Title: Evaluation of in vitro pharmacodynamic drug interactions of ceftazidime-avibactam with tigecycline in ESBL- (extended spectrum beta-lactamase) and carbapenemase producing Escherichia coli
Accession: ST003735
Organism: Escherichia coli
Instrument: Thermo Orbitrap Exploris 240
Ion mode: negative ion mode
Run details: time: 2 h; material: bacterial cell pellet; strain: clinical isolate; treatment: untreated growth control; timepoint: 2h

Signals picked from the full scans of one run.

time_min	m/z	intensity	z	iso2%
0.01	61.0181	1.8e6	-	-
0.01	109.0408	1.8e6	1	-
0.01	84.0285	1.0e5	-	-
0.02	107.0364	1.6e6	-	-
0.02	145.0521	1.4e6	1	-
0.02	132.0568	1.0e6	1	-
0.02	124.0517	1.0e6	-	-
0.02	107.0445	9.8e5	-	-
0.02	130.0412	8.0e5	1	-
0.02	120.0568	7.4e5	-	-
0.02	118.0412	6.6e5	-	-
0.02	133.0521	6.5e5	-	-
0.02	131.0364	6.3e5	-	-
0.02	105.0459	4.7e5	-	-
0.02	121.0521	4.6e5	-	-
0.02	136.0517	4.1e5	-	-
0.02	65.9986	4.1e5	-	-
0.02	147.0678	3.8e5	-	-
0.02	134.0361	3.8e5	-	-
0.02	110.0361	3.8e5	-	-
0.02	90.0098	3.4e5	-	-
0.02	138.0674	3.2e5	-	-
0.02	122.0361	3.1e5	-	-
0.02	96.0568	2.9e5	-	-
0.02	116.0255	2.6e5	-	-
0.02	104.0255	2.6e5	-	-
0.02	134.0725	2.5e5	-	-
0.02	108.0568	2.3e5	-	-
0.02	108.0204	2.1e5	-	-
0.02	146.0725	1.9e5	-	-
0.02	149.0470	1.8e5	-	-
0.02	106.0260	1.3e5	-	-
0.02	135.0677	1.1e5	-	-
0.02	135.0565	9.6e4	-	-
0.02	166.0623	9.2e4	-	-
0.02	137.0358	8.9e4	-	-
0.02	146.0361	8.4e4	-	-
0.02	119.0363	8.3e4	-	-
0.02	116.9346	9.6e4	-	-
0.04	155.0019	8.5e5	-	-
0.05	136.8633	1.3e5	-	-
0.07	117.0207	1.4e5	-	-
0.08	136.8633	1.5e5	-	-
0.12	121.0296	9.1e4	-	-
0.14	61.9884	2.0e6	-	-
0.15	109.0408	1.4e6	-	-
0.15	107.0364	1.0e6	-	-
0.15	148.0518	3.8e5	-	-
0.15	144.0569	2.6e5	-	-
0.15	210.0787	2.1e5	-	-
0.15	158.0474	1.3e5	-	-
0.15	170.0474	1.1e5	-	-
0.15	160.0631	1.0e5	-	-
0.15	89.0146	1.0e5	-	-
0.15	155.0365	8.3e4	-	-
0.16	91.0302	1.3e6	-	-
0.16	131.0365	5.5e5	-	-
0.16	134.0599	9.8e4	-	-
0.16	121.0296	8.5e4	-	-
0.17	61.0181	2.2e6	-	-
0.17	136.8634	1.5e5	-	-
0.21	107.0364	1.1e6	-	-
0.21	145.0521	8.6e5	-	-
0.21	131.0364	4.0e5	-	-
0.21	147.0678	3.1e5	-	-
0.24	61.0182	1.9e6	-	-
0.28	60.0185	8.7e4	-	-
0.31	251.1052	1.0e5	-	-
0.31	187.0991	9.6e4	-	-
0.35	107.0364	1.0e6	1	-
0.35	66.0098	4.4e5	-	-
0.35	90.0098	3.8e5	-	-
0.35	108.0204	1.9e5	-	-
0.35	121.0409	1.3e5	-	-
0.35	117.0208	1.3e5	-	-
0.38	107.0381	1.2e5	-	-
0.42	61.0181	2.1e6	-	-
0.42	83.0251	1.9e6	-	-
0.47	104.0256	2.4e5	-	-
0.47	134.0599	8.1e4	-	-
0.48	61.0181	2.0e6	-	-
0.49	155.0019	8.6e5	-	-
0.50	167.8369	1.5e6	-	-
0.50	145.0521	1.1e6	-	-
0.50	132.0569	8.7e5	-	-
0.53	61.0182	2.0e6	-	-
0.54	145.0521	9.0e5	-	-
0.54	130.0412	5.3e5	-	-
0.54	131.0365	4.6e5	-	-
0.54	90.0098	2.6e5	-	-
0.54	104.0255	1.8e5	-	-
0.60	155.0019	8.6e5	-	-
0.63	141.0171	6.8e5	-	-
0.64	90.0098	3.1e5	-	-
0.64	120.0205	1.0e5	-	-
0.64	93.0095	9.6e4	-	-
0.66	173.0470	1.6e5	-	-
0.66	227.1052	1.2e5	-	-
0.66	230.1048	1.1e5	-	-
0.66	182.0474	9.7e4	-	-
